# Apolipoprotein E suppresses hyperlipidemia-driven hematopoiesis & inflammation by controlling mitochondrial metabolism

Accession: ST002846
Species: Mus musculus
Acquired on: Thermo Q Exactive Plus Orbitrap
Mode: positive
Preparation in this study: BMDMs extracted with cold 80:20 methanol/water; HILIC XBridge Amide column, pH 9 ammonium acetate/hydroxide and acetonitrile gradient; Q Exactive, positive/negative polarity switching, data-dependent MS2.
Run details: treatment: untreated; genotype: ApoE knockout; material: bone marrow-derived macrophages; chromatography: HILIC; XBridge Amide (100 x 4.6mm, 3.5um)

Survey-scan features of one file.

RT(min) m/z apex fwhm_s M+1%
7.51 658.0651 2.2e5 36 -
7.51 225.0945 2.0e5 8 -
7.51 76.0756 1.4e5 8 -
7.51 86.0600 1.2e5 12 -
7.51 610.0539 8.9e4 15 -
7.51 715.1275 8.9e4 31 -
7.51 664.0569 8.3e4 35 -
7.51 392.0510 5.3e4 31 -
7.51 874.5684 4.9e4 15 -
7.51 246.1698 4.7e4 27 -
7.51 312.5469 4.3e4 15 -
7.54 444.0561 6.8e5 36 28
7.54 179.0403 3.2e5 36 -
7.54 411.1213 2.2e5 8 -
7.54 873.0723 2.1e5 36 -
7.54 656.0679 1.4e5 33 -
7.54 389.0560 1.3e5 35 -
7.54 870.0759 9.8e4 31 -
7.54 337.0509 8.7e4 26 -
7.54 505.0476 8.7e4 29 -
7.54 549.0644 7.9e4 40 -
7.54 711.5662 5.9e4 12 -
7.54 452.0445 5.4e4 33 -
7.54 725.0473 5.1e4 14 -
7.57 342.0438 3.0e5 38 -
7.57 550.0631 2.6e5 33 -
7.57 358.2066 2.4e5 7 -
7.57 723.0501 2.3e5 33 -
7.57 471.5561 9.0e4 29 -
7.57 157.0970 7.8e4 9 -
7.57 344.0409 7.4e4 36 -
7.57 611.0513 7.2e4 35 -
7.57 873.5700 4.7e4 15 -
7.59 162.1123 3.0e5 7 -
7.59 460.1201 2.4e5 8 -
7.59 474.5525 6.2e4 10 -
7.62 397.0439 4.7e4 31 -
7.65 314.1806 3.2e5 10 -
7.65 871.0751 1.4e5 31 -
7.65 713.1168 8.9e4 9 -
7.65 289.0408 5.4e4 31 -
7.68 338.0497 8.4e5 42 -
7.68 446.0532 8.1e5 38 -
7.68 721.0532 8.1e5 36 8
7.68 340.0467 7.1e5 36 -
7.68 499.0564 6.9e5 38 -
7.68 552.0600 6.4e5 36 -
7.68 497.0593 5.9e5 36 -
7.68 79.2286 5.8e5 36 -
7.68 501.0534 5.4e5 36 -
7.68 448.0503 5.3e5 36 -
7.68 554.0561 5.0e5 36 55
7.68 79.0067 4.9e5 36 -
7.68 79.4505 4.5e5 36 -
7.68 336.0527 4.4e5 40 -
7.68 551.0614 4.1e5 34 -
7.68 607.0593 3.8e5 36 49
7.68 605.0624 3.7e5 38 -
7.68 302.1957 3.3e5 24 -
7.68 503.0503 3.1e5 34 -
7.68 391.0530 3.1e5 38 -
7.68 79.2273 2.9e5 36 -
7.68 606.0614 2.9e5 31 -
7.68 177.0433 2.8e5 40 -
7.68 660.0621 2.7e5 31 -
7.68 79.6724 2.6e5 33 -
7.68 285.0466 2.5e5 38 -
7.68 442.0591 2.5e5 38 -
7.68 79.0054 2.5e5 36 -
7.68 78.7849 2.5e5 35 -
7.68 171.0762 2.4e5 20 -
7.68 79.4492 2.3e5 36 -
7.68 874.0714 2.3e5 36 84
7.68 662.0584 2.0e5 36 -
7.68 450.0472 2.0e5 36 -
7.68 283.0495 1.9e5 36 -
7.68 287.0437 1.8e5 36 -
7.68 872.0732 1.7e5 36 -
7.68 603.0650 1.7e5 36 -
7.68 604.0640 1.6e5 33 -
7.68 79.6711 1.3e5 33 -
7.68 78.7835 1.2e5 33 -
7.68 472.5547 9.6e4 35 -
7.68 181.0373 9.3e4 42 -
7.68 79.8943 8.9e4 29 -
7.68 417.5545 8.8e4 31 -
7.68 552.5590 6.2e4 10 -
7.68 341.0450 5.9e4 12 -
7.68 152.0374 5.0e4 9 -
7.68 714.5620 4.7e4 10 -
7.71 148.0603 9.4e5 15 6
7.71 147.0762 7.1e5 22 -
7.71 145.9854 1.8e5 30 -
7.71 174.0760 1.2e5 20 -
7.71 272.1854 1.0e5 35 -
7.71 188.1279 9.3e4 39 -
7.71 189.0868 8.5e4 12 -
7.71 197.0918 7.9e4 19 -
7.71 146.0269 7.6e4 15 -
7.71 183.0763 6.6e4 9 -
